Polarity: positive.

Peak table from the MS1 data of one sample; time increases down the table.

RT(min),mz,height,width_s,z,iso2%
17.23,1075.713,1.9e1,4,-,-
17.23,838.827,5.2e1,7,-,-
17.23,559.486,4.9e1,11,-,-
17.23,679.676,4.5e1,3,-,-
17.23,401.283,2.2e1,3,-,-
17.23,1042.786,2.1e1,8,-,-
17.24,677.660,6.1e1,14,-,-
17.24,487.352,5.2e1,8,-,-
17.24,597.590,5.1e1,5,-,-
17.24,546.493,4.9e1,7,-,-
17.24,443.326,4.6e1,9,-,-
17.24,569.580,3.5e1,5,-,-
17.24,492.438,2.8e1,4,-,-
17.24,740.687,2.6e1,3,-,-
17.25,625.631,4.7e1,4,-,-
17.25,555.563,3.8e1,4,-,-
17.25,754.401,3.4e1,3,-,-
17.25,528.542,3.1e1,3,-,-
17.25,870.767,2.9e1,6,-,-
17.26,551.517,6.4e1,7,-,-
17.26,520.479,6.0e1,12,-,-
17.26,682.612,6.0e1,4,-,-
17.26,526.533,5.9e1,3,-,-
17.26,737.532,4.6e1,6,-,-
17.26,778.533,3.0e1,4,-,-
17.26,752.689,2.7e1,3,-,-
17.26,401.939,2.7e1,5,-,-
17.27,549.502,4.9e1,6,-,-
17.27,570.573,3.9e1,3,-,-
17.27,544.485,3.5e1,5,-,-
17.27,509.483,2.9e1,5,-,-
17.28,1347.861,6.5e1,4,-,-
17.28,600.528,6.2e1,10,-,-
17.28,731.473,5.5e1,5,-,-
17.28,714.674,4.8e1,3,-,-
17.28,693.675,4.6e1,7,-,-
17.28,726.677,4.3e1,9,-,-
17.28,723.520,2.8e1,4,-,-
17.28,787.797,1.8e1,5,-,-
17.28,661.634,5.8e1,3,-,-
17.28,655.572,4.9e1,10,-,-
17.28,469.918,4.5e1,15,-,-
17.28,612.633,4.4e1,4,-,-
17.28,338.337,4.4e1,8,-,-
17.28,506.464,4.3e1,3,-,-
17.28,518.452,4.2e1,5,-,-
17.28,753.688,2.0e1,7,-,-
17.29,513.509,2.5e1,5,-,-
17.29,1006.748,1.8e1,3,-,-
17.30,508.481,5.0e1,3,-,-
17.30,641.562,4.6e1,4,-,-
17.30,777.517,4.5e1,4,-,-
17.30,572.502,4.5e1,9,-,-
17.30,543.449,1.8e1,7,-,-
17.30,759.740,1.8e1,4,-,-
17.31,577.540,6.2e1,4,-,-
17.31,528.524,2.7e1,3,-,-
17.31,473.352,2.3e1,3,-,-
17.31,515.892,2.0e1,4,-,-
17.32,838.807,4.7e1,4,-,-
17.32,906.811,3.6e1,5,-,-
17.32,787.828,2.6e1,4,-,-
17.32,855.819,2.0e1,4,-,-
17.32,490.416,1.8e1,3,-,-
17.33,634.869,6.0e1,5,-,-
17.33,702.677,5.9e1,4,-,-
17.33,559.489,4.1e1,3,-,-
17.33,401.935,2.8e1,3,-,-
17.34,549.513,6.1e1,4,-,-
17.34,643.577,5.9e1,22,-,-
17.34,129.988,3.7e1,18,-,-
17.34,243.940,2.2e1,7,-,-
17.34,703.551,1.9e1,7,-,-
17.34,510.493,6.6e1,9,-,-
17.34,586.526,5.8e1,9,-,-
17.34,734.753,5.7e1,4,-,-
17.34,657.601,5.4e1,9,-,-
17.34,701.641,4.8e1,6,-,-
17.34,584.591,4.6e1,3,-,-
17.34,443.325,4.5e1,8,-,-
17.34,519.463,3.4e1,7,-,-
17.34,693.690,3.4e1,5,-,-
17.34,470.470,2.4e1,5,-,-
17.34,466.429,2.2e1,4,-,-
17.34,699.208,2.2e1,9,-,-
17.35,575.511,5.7e1,4,-,-
17.35,512.512,5.4e1,9,-,-
17.35,597.589,5.4e1,4,-,-
17.35,730.690,4.9e1,7,-,-
17.35,758.712,3.3e1,6,-,-
17.35,906.794,3.3e1,6,-,-
17.35,186.146,2.1e1,5,-,-
17.35,102.125,2.0e1,2,-,-
17.36,157.082,4.9e1,9,-,-
17.36,530.457,3.3e1,7,-,-
17.36,480.446,3.3e1,6,-,-
17.37,530.828,2.3e1,3,-,-
17.38,627.537,4.7e1,7,-,-
17.38,528.550,3.0e1,8,-,-
17.38,938.756,2.8e1,5,-,-
17.38,497.478,2.5e1,6,-,-
17.38,468.454,2.3e1,3,-,-
17.38,737.570,1.5e1,5,-,-
17.39,702.850,6.3e1,26,-,-
17.39,561.507,5.4e1,14,-,-
17.39,611.628,4.6e1,4,-,-
17.39,559.479,4.0e1,8,-,-
17.39,711.640,3.6e1,4,-,-
17.39,447.898,3.5e1,14,-,-
17.39,469.927,3.5e1,4,-,-
17.39,870.766,3.5e1,9,-,-
17.39,482.461,3.1e1,5,-,-
17.39,700.656,6.4e1,4,-,-
17.39,413.261,5.6e1,9,-,-
17.39,742.710,3.5e1,4,-,-
17.39,745.603,2.3e1,5,-,-
17.39,464.409,1.9e1,3,-,-
17.40,702.666,6.6e1,5,-,-
17.40,770.828,6.4e1,13,-,-
17.40,670.621,6.3e1,4,-,-
17.40,706.699,5.9e1,6,-,-
17.40,682.629,5.5e1,9,-,-
17.40,634.860,5.5e1,4,-,-
17.40,508.477,5.1e1,6,-,-
17.40,728.692,4.9e1,10,-,-
17.40,685.192,2.8e1,4,-,-
17.41,691.666,5.0e1,7,-,-
17.41,492.446,3.5e1,8,-,-
17.41,326.873,2.0e1,4,-,-
17.41,304.970,1.2e1,6,-,-
17.42,587.519,6.6e1,15,-,-
17.42,546.493,5.9e1,11,-,-
17.42,732.719,4.6e1,5,-,-
17.42,685.615,4.6e1,4,-,-
17.42,506.466,4.4e1,6,-,-
17.42,748.711,2.9e1,5,-,-
17.42,684.182,2.8e1,4,-,-
17.42,543.448,1.9e1,3,-,-
17.42,143.063,1.7e1,3,-,-
17.43,720.715,5.5e1,7,-,-
17.43,496.474,5.5e1,10,-,-
17.43,587.512,4.5e1,7,-,-
17.43,653.665,3.4e1,4,-,-
17.43,406.318,3.1e1,4,-,-
17.43,313.232,1.7e1,3,-,-
17.44,663.449,5.4e1,5,-,-
17.44,611.621,5.2e1,2,-,-
17.44,558.486,4.3e1,6,-,-
17.44,667.670,3.8e1,6,-,-
17.44,129.984,3.6e1,7,-,-
17.44,598.498,3.6e1,5,-,-
17.44,877.819,2.9e1,3,-,-
17.44,516.443,2.8e1,10,-,-
17.44,686.193,1.6e1,4,-,-
17.44,478.433,1.5e1,2,-,-
17.45,708.508,5.4e1,10,-,-
17.45,520.477,5.2e1,12,-,-
17.45,716.692,5.1e1,5,-,-
17.45,710.644,5.0e1,4,1,94
17.45,625.643,4.9e1,5,-,-
17.45,687.641,4.9e1,11,-,-
17.45,703.662,4.8e1,7,-,-
17.45,527.531,3.7e1,9,-,-
17.45,514.524,3.3e1,8,-,-
17.45,784.772,2.0e1,4,-,-
17.45,537.503,5.3e1,3,-,-
17.45,157.080,5.2e1,19,-,-
17.45,525.517,5.0e1,6,-,-
17.45,683.610,4.2e1,5,-,-
17.45,541.532,4.0e1,4,-,-
17.45,484.473,3.9e1,4,-,-
17.45,523.489,3.9e1,8,-,-
17.45,401.931,3.2e1,8,-,-
17.45,504.447,2.5e1,5,-,-
17.45,530.837,2.2e1,12,-,-
17.46,716.676,5.7e1,5,-,-
17.46,615.537,5.7e1,5,-,-
17.46,718.687,5.7e1,9,-,-
17.46,539.527,5.5e1,3,-,-
17.46,525.504,5.1e1,11,-,-
17.46,556.573,4.8e1,4,-,-
17.46,422.330,4.7e1,4,-,-
17.46,773.773,3.3e1,3,-,-
17.46,399.304,2.9e1,6,-,-
17.46,466.422,2.4e1,4,-,-
17.46,721.751,2.1e1,5,-,-
17.47,677.661,6.3e1,3,-,-
17.47,603.556,5.2e1,4,-,-
17.47,714.657,4.5e1,5,-,-
17.47,470.461,2.6e1,7,-,-
17.48,572.495,5.1e1,3,-,-
17.48,491.426,2.1e1,5,-,-
17.49,551.525,6.5e1,14,-,-
17.49,526.525,6.4e1,4,-,-
17.49,720.700,5.5e1,5,-,-
17.49,686.422,5.4e1,9,-,-
17.49,506.454,3.8e1,3,-,-
17.49,544.480,3.2e1,10,-,-
17.49,518.463,3.1e1,5,-,-
17.49,492.442,3.0e1,6,-,-
17.49,848.838,1.3e1,4,-,-
17.50,657.591,6.4e1,13,-,-
17.50,737.728,3.0e1,4,-,-
17.50,443.319,2.6e1,5,-,-
17.50,605.892,2.5e1,4,-,-
17.50,560.509,6.3e1,9,-,-
17.50,575.518,5.9e1,8,-,-
17.50,549.508,5.7e1,19,-,-
17.50,679.664,5.5e1,4,-,-
17.50,669.608,4.6e1,8,-,-
17.50,555.563,4.5e1,6,-,-
17.50,653.657,4.3e1,2,-,-
17.50,707.693,4.2e1,4,-,-
17.50,406.324,4.2e1,22,-,-
17.50,454.430,2.1e1,5,-,-
17.51,553.538,6.4e1,13,-,-
17.51,535.490,4.6e1,13,-,-
17.51,599.524,4.5e1,3,-,-
17.51,729.688,3.3e1,5,-,-
17.51,537.896,3.2e1,5,-,-
17.51,733.709,2.7e1,4,-,-
17.51,502.431,1.8e1,3,-,-
17.52,510.491,5.7e1,9,-,-
17.52,611.625,5.4e1,10,-,-
17.52,730.693,5.0e1,5,-,-
17.52,693.671,4.8e1,8,-,-
17.52,533.469,3.8e1,8,-,-
17.52,559.488,3.8e1,5,-,-
17.52,107.962,2.1e1,6,-,-
17.52,651.872,2.0e1,4,-,-
17.53,413.268,5.5e1,4,-,-
17.53,583.581,5.1e1,5,-,-
17.53,744.705,4.6e1,11,-,-
17.53,584.614,3.5e1,6,-,-
17.53,498.482,3.5e1,7,-,-
17.53,494.465,3.4e1,10,-,-
17.53,764.490,2.5e1,4,-,-
17.53,507.457,2.3e1,7,-,-
17.53,517.443,2.2e1,2,-,-
17.54,597.588,5.7e1,4,-,-
17.54,508.484,5.2e1,5,-,-
17.55,694.688,6.5e1,5,-,-
17.55,685.627,4.9e1,18,-,-
17.55,641.556,4.8e1,6,-,-
17.55,838.820,4.5e1,4,-,-
17.55,506.463,3.9e1,7,-,-
17.55,480.445,3.6e1,5,-,-
17.55,625.525,3.5e1,4,-,-
17.55,583.480,2.3e1,11,-,-
17.55,786.787,1.6e1,4,-,-
17.56,498.888,6.4e1,4,-,-
17.56,734.757,5.5e1,6,-,-
17.56,752.700,3.1e1,9,-,-
17.56,721.738,2.2e1,5,-,-
17.56,879.708,2.0e1,3,-,-
17.56,1081.777,1.8e1,4,-,-
17.56,615.541,5.9e1,14,-,-
17.56,572.504,4.5e1,4,-,-
17.56,559.478,3.3e1,6,-,-
17.56,754.707,3.0e1,9,-,-
17.57,551.517,5.4e1,8,-,-
17.57,655.575,4.5e1,4,-,-
17.57,513.413,2.4e1,5,-,-
17.58,492.454,2.6e1,7,-,-
17.58,443.330,2.6e1,5,-,-
17.58,737.628,1.8e1,4,-,-
17.58,357.254,1.6e1,6,-,-
17.59,729.677,2.5e1,3,-,-
17.59,771.730,2.5e1,6,-,-
17.60,802.765,6.1e1,15,-,-
17.60,614.547,6.0e1,3,-,-
17.60,718.698,5.5e1,6,-,-
17.60,537.519,4.5e1,5,-,-
17.60,521.476,3.2e1,8,-,-
17.60,514.515,2.8e1,5,-,-
17.60,471.324,2.1e1,5,-,-
17.60,666.829,2.1e1,3,-,-
17.60,487.353,2.0e1,4,-,-
17.60,470.454,1.5e1,2,-,-
17.61,659.609,6.5e1,6,-,-
17.61,102.126,6.1e1,3,-,-
17.61,668.601,5.2e1,4,-,-
17.61,708.497,3.2e1,3,-,-
17.61,741.861,3.0e1,4,-,-
17.61,787.808,4.6e1,3,-,-
17.61,991.794,3.1e1,6,-,-
17.61,1346.696,2.0e1,5,-,-
17.61,493.448,1.7e1,5,-,-
17.62,546.490,4.7e1,4,-,-
17.62,945.802,3.1e1,4,-,-
17.62,1382.726,2.1e1,4,-,-
17.63,469.917,5.6e1,19,-,-
17.63,870.772,4.8e1,7,-,-
17.63,721.561,4.4e1,4,-,-
17.63,719.853,2.7e1,3,-,-
17.63,751.506,1.6e1,4,-,-
17.63,783.166,1.5e1,2,-,-
17.64,702.657,5.7e1,9,-,-
17.64,567.549,5.4e1,5,-,-
17.64,802.777,5.1e1,7,-,-
17.64,695.623,4.1e1,5,-,-
17.64,1006.749,3.5e1,7,-,-
17.64,1314.730,3.5e1,6,-,-
17.64,1074.740,2.9e1,7,-,-
17.64,141.138,1.9e1,4,-,-
17.64,788.772,1.7e1,4,-,-
17.65,1178.759,6.2e1,3,-,-
17.65,129.987,3.1e1,16,-,-
17.65,492.444,2.8e1,7,-,-
17.65,514.530,2.7e1,5,-,-
17.65,431.922,2.3e1,5,-,-
17.65,695.470,2.2e1,7,-,-
17.66,673.611,4.9e1,4,-,-
17.66,679.667,4.8e1,5,-,-
17.66,809.843,3.9e1,4,-,-
17.66,730.709,3.4e1,5,-,-
17.66,1013.817,3.0e1,6,-,-
17.66,839.812,2.6e1,3,-,-
17.67,700.641,6.1e1,3,-,-
17.67,1110.765,5.9e1,5,-,-
17.67,684.621,5.2e1,12,-,-
17.67,714.659,4.9e1,6,-,-
17.67,655.586,4.2e1,5,-,-
17.67,741.873,4.1e1,4,-,-
17.67,556.579,3.4e1,5,-,-
17.67,557.457,3.1e1,4,-,-
17.67,583.874,2.9e1,7,-,-
17.67,1210.713,2.7e1,5,-,-
17.67,519.463,2.5e1,4,-,-
17.67,480.449,2.4e1,5,-,-
17.67,904.747,1.9e1,4,-,-
17.67,651.637,6.6e1,3,-,-
17.67,526.519,6.1e1,4,-,-
17.67,694.488,3.7e1,4,-,-
17.67,401.937,3.4e1,5,-,-
17.67,242.918,2.0e1,5,-,-
17.67,143.066,1.9e1,8,-,-
17.68,689.651,6.0e1,4,-,-
17.68,570.578,3.9e1,5,-,-
17.68,605.890,3.8e1,7,-,-
17.68,537.903,3.4e1,7,-,-
17.68,513.507,2.8e1,8,-,-
17.68,796.738,2.2e1,3,-,-
17.69,716.688,6.1e1,11,-,-
17.69,691.666,4.5e1,7,-,-
17.69,587.519,4.1e1,4,-,-
17.69,870.760,4.0e1,3,-,-
17.69,484.474,3.5e1,10,-,-
17.69,708.513,3.4e1,5,-,-
17.69,803.776,2.5e1,4,-,-
17.69,503.416,1.8e1,5,-,-
17.70,696.647,5.7e1,7,-,-
17.70,537.506,5.5e1,9,-,-
17.70,561.495,5.0e1,6,-,-
17.70,726.675,4.5e1,6,-,-
17.70,694.715,4.5e1,6,-,-
17.70,511.488,3.1e1,8,-,-
17.70,725.633,2.8e1,3,-,-
17.71,601.528,6.3e1,14,-,-
17.71,756.719,3.7e1,4,-,-
17.71,1246.734,2.5e1,3,-,-
17.72,687.628,5.5e1,6,-,-
17.72,569.563,5.0e1,5,-,-
17.72,523.490,4.1e1,5,-,-
17.72,641.560,3.9e1,6,-,-
17.72,787.803,3.5e1,5,-,-
17.72,535.494,3.4e1,6,-,-
17.72,877.812,2.9e1,4,-,-
17.72,243.939,2.4e1,5,-,-
17.72,393.291,1.9e1,5,-,-
17.72,508.482,5.4e1,7,-,-
17.72,598.605,4.9e1,5,-,-
17.72,447.899,3.5e1,7,-,-
17.72,518.464,3.4e1,7,-,-
17.72,1074.707,2.6e1,4,-,-
17.72,543.452,1.9e1,5,-,-
17.73,706.692,6.2e1,6,-,-
17.73,629.565,6.1e1,19,-,-
17.73,738.667,4.7e1,5,-,-
17.73,512.504,4.7e1,6,-,-
17.73,504.441,3.0e1,7,-,-
17.73,760.767,2.4e1,4,-,-
17.73,768.686,2.2e1,6,-,-
17.74,689.664,5.4e1,7,-,-
17.74,720.700,5.3e1,4,-,-
17.74,561.505,5.2e1,13,-,-
17.74,573.494,4.7e1,16,-,-
17.74,547.478,4.4e1,7,-,-
17.74,974.789,4.3e1,3,-,-
17.74,732.692,3.5e1,7,-,-
17.74,724.660,3.0e1,5,-,-
17.75,670.612,6.5e1,12,-,-
17.75,585.496,4.6e1,6,-,-
17.75,541.552,3.8e1,4,-,-
17.75,533.468,3.7e1,7,-,-
17.75,500.516,2.8e1,4,-,-
17.75,515.391,2.2e1,4,-,-
17.76,721.574,5.3e1,8,-,-
17.76,699.618,5.0e1,5,-,-
17.76,498.492,4.9e1,4,-,-
